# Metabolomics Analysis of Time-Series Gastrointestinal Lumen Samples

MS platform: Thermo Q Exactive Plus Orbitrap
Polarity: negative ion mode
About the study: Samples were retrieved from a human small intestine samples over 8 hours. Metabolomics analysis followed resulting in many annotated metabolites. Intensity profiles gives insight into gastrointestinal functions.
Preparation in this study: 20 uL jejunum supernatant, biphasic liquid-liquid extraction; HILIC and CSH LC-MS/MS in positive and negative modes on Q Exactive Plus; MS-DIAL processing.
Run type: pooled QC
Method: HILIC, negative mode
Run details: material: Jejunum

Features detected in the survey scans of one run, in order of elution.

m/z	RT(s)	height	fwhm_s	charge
319.1247	571	1.2e5	6	1
289.0433	572	1.2e5	2	-
215.0661	572	1.9e5	3	1
177.0390	572	1.6e5	34	-
78.9574	572	7.0e5	6	-
112.9840	573	3.8e5	4	-
89.0228	573	2.8e5	3	-
154.0606	573	1.7e5	1	-
259.1038	573	5.1e5	3	1
335.0737	573	1.8e5	2	1
290.0983	574	2.5e5	5	1
601.1372	574	4.2e5	3	1
292.1140	574	1.6e5	3	1
334.1245	574	1.3e5	3	1
539.1369	575	4.5e5	3	1
261.0718	575	3.2e5	3	1
639.2169	575	1.9e5	3	1
243.0611	575	1.3e5	2	-
404.1772	575	9.5e4	3	1
171.0397	576	1.6e5	4	1
255.1088	576	4.4e5	3	1
89.0228	576	3.2e5	3	-
179.1406	576	2.3e5	3	-
174.1000	576	1.6e5	4	-
271.0804	576	1.6e5	4	-
276.0827	576	1.5e5	3	-
138.1249	576	1.4e5	3	-
333.0581	576	1.4e5	2	-
521.3259	576	1.3e5	3	1
369.1967	576	1.3e5	3	-
316.1248	576	9.9e4	3	-
137.0516	576	9.4e4	10	-
354.2587	576	8.7e4	3	-
260.0878	577	4.8e5	3	1
91.0576	577	3.5e5	5	-
241.0907	577	2.5e5	6	1
347.2148	577	2.2e5	3	1
156.0763	577	1.4e5	3	1
101.0228	577	1.3e5	8	-
149.0439	577	5.5e5	10	-
239.1138	577	1.7e5	5	1
359.1308	577	1.2e5	2	-
116.0238	577	9.3e4	37	-
135.0283	578	6.8e5	4	-
242.1499	578	9.4e4	8	-
677.2720	578	1.1e5	3	1
658.2298	578	9.0e4	3	1
639.2176	579	1.6e5	3	1
601.1373	579	1.5e5	4	-
133.0490	580	2.3e5	5	-
333.1040	580	9.6e4	3	-
297.0815	580	6.7e5	24	1
78.9574	580	3.4e5	3	-
158.0857	580	3.1e5	4	-
75.0071	580	1.4e5	17	-
131.0333	580	1.2e5	5	-
205.0341	580	9.3e4	35	-
153.1469	580	4.7e5	3	1
211.0824	580	4.1e5	3	1
105.0179	580	3.8e5	2	-
134.0412	580	3.8e5	5	-
161.0440	580	3.6e5	6	-
91.0576	580	3.4e5	4	1
209.0654	580	2.2e5	25	1
163.0233	580	1.5e5	36	-
88.0388	580	9.6e4	9	-
89.0228	581	3.6e5	12	-
319.1247	581	3.2e5	3	1
332.0306	581	2.5e5	3	1
113.0228	581	1.4e5	21	-
409.1208	581	1.1e5	3	1
164.9555	581	9.6e4	9	-
105.0177	581	4.0e5	6	-
376.1460	581	1.6e5	3	1
334.1245	581	1.3e5	3	-
61.9868	581	9.7e4	28	-
406.1565	582	2.4e5	3	1
308.0977	582	1.5e5	33	-
393.1615	582	1.1e5	2	-
347.1196	582	2.1e5	3	1
305.1092	582	1.1e5	5	-
316.1249	582	8.8e4	3	1
260.0879	583	2.1e5	4	1
247.0561	583	1.7e5	5	1
217.0341	583	1.2e5	3	-
320.1087	583	3.8e5	3	1
78.9574	583	2.7e5	11	-
283.1037	583	2.2e5	3	1
306.0932	583	1.2e5	3	-
258.0374	584	2.6e5	3	-
133.0935	584	2.1e5	3	-
404.1409	584	2.8e5	3	1
338.0840	584	1.7e5	3	1
478.1775	585	4.2e5	2	1
201.0503	585	3.1e5	4	1
219.0610	585	2.8e5	3	-
499.1290	585	1.1e5	2	1
278.0983	586	2.3e5	2	1
282.1198	587	1.7e5	3	1
216.1341	587	1.2e5	3	1
